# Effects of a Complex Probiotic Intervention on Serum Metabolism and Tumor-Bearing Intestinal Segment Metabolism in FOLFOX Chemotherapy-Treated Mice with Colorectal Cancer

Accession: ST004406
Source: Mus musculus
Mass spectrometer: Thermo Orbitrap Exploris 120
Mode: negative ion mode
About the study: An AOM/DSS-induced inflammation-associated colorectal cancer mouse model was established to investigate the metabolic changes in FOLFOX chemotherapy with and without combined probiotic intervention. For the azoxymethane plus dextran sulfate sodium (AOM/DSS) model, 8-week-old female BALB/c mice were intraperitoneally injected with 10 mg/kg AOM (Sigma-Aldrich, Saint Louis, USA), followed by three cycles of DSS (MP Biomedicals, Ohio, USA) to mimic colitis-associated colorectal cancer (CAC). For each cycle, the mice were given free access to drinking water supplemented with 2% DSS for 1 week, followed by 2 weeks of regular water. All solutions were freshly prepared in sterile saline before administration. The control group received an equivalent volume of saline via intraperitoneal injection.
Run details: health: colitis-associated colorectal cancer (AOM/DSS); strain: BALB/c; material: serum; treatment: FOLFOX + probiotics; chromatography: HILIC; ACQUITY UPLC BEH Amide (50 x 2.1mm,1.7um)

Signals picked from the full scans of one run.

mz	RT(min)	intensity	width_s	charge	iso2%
118.557	3.33	5.3e5	3	-	-
185.042	3.33	5.3e5	7	-	-
117.258	3.33	5.2e5	5	-	-
335.032	3.33	5.2e5	7	-	-
108.114	3.33	4.7e5	3	-	-
124.001	3.33	4.6e5	6	-	-
426.998	3.33	4.6e5	4	-	-
137.758	3.33	4.1e5	4	-	-
82.222	3.33	3.6e5	3	-	-
93.116	3.33	3.4e5	3	-	-
673.025	3.34	1.7e6	6	1	-
575.493	3.34	1.5e6	7	-	-
82.111	3.34	1.4e6	6	-	-
91.222	3.34	1.2e6	5	-	-
533.990	3.34	1.0e6	7	-	-
109.445	3.34	9.2e5	3	-	-
701.020	3.34	8.0e5	5	-	-
140.972	3.34	6.8e5	8	-	-
96.757	3.34	5.7e5	4	-	-
715.538	3.34	5.6e5	4	-	-
82.003	3.34	5.5e5	8	-	-
499.038	3.34	5.3e5	4	-	-
731.009	3.34	4.8e5	5	-	-
1097.716	3.34	4.7e5	3	-	-
95.778	3.34	4.4e5	4	-	-
104.890	3.34	3.7e5	4	-	-
997.487	3.35	1.9e6	5	-	-
956.485	3.35	1.8e6	5	-	-
1038.488	3.35	1.6e6	5	-	-
72.999	3.35	1.6e6	7	-	-
1009.467	3.35	1.2e6	5	2	-
886.464	3.35	1.1e6	6	2	-
1091.470	3.35	9.4e5	5	2	-
1132.473	3.35	8.5e5	5	-	-
77.555	3.35	4.3e5	5	-	-
751.478	3.37	2.0e6	7	2	-
635.988	3.37	1.9e6	4	-	-
938.943	3.37	1.9e6	3	-	-
927.464	3.37	1.6e6	3	2	-
770.973	3.37	1.4e6	6	-	-
373.009	3.37	1.4e6	7	-	-
1061.947	3.37	1.4e6	4	2	-
676.990	3.37	1.3e6	6	-	-
1050.468	3.37	1.3e6	4	-	-
804.461	3.37	1.2e6	3	2	-
1102.949	3.37	1.2e6	3	-	-
1143.952	3.37	1.1e6	6	-	-
939.446	3.37	9.3e5	5	-	-
1184.954	3.37	7.8e5	5	-	-
553.985	3.37	7.2e5	7	-	-
1103.452	3.37	7.2e5	3	-	-
1021.450	3.37	5.9e5	5	-	-
677.492	3.37	4.5e5	3	-	-
688.970	3.38	1.7e6	3	2	-
1020.946	3.38	1.5e6	3	-	-
897.942	3.38	1.5e6	3	-	-
729.972	3.38	1.5e6	3	2	-
856.941	3.38	1.4e6	3	1	-
1032.926	3.38	1.3e6	3	-	-
845.461	3.38	1.3e6	3	2	-
628.475	3.38	1.2e6	4	2	-
950.923	3.38	1.2e6	3	-	-
815.939	3.38	1.2e6	3	-	-
966.956	3.38	1.2e6	4	-	-
763.459	3.38	1.0e6	7	2	-
991.924	3.38	9.8e5	3	-	-
1114.930	3.38	9.3e5	3	-	-
1073.927	3.38	8.0e5	3	-	-
898.443	3.38	7.5e5	3	-	-
823.955	3.38	6.9e5	2	-	-
636.490	3.38	6.7e5	3	-	-
857.443	3.38	6.3e5	2	2	-
1048.959	3.38	5.7e5	4	-	-
648.471	3.38	5.4e5	3	-	-
722.458	3.38	5.3e5	3	2	-
811.976	3.38	4.6e5	3	-	-
816.441	3.38	4.4e5	3	-	-
223.030	3.38	3.5e5	3	-	-
73.029	3.38	2.9e5	8	-	-
141.025	3.39	2.0e6	9	-	-
416.051	3.39	1.8e6	3	-	-
647.969	3.39	1.8e6	3	-	-
498.053	3.39	1.7e6	2	-	-
606.968	3.39	1.7e6	4	-	-
334.048	3.39	1.5e6	3	-	-
545.970	3.39	1.4e6	3	-	-
598.953	3.39	1.2e6	7	1	-
774.937	3.39	1.1e6	3	-	-
868.921	3.39	1.0e6	3	-	-
884.952	3.39	1.0e6	5	-	-
565.967	3.39	9.9e5	3	-	-
639.953	3.39	9.7e5	5	-	-
580.057	3.39	9.7e5	2	-	-
741.951	3.39	7.9e5	3	-	-
733.937	3.39	7.1e5	3	-	-
700.951	3.39	6.9e5	3	-	-
802.950	3.39	6.7e5	4	-	-
389.999	3.39	6.6e5	7	-	-
909.922	3.39	6.0e5	3	-	-
472.002	3.39	4.7e5	9	-	-
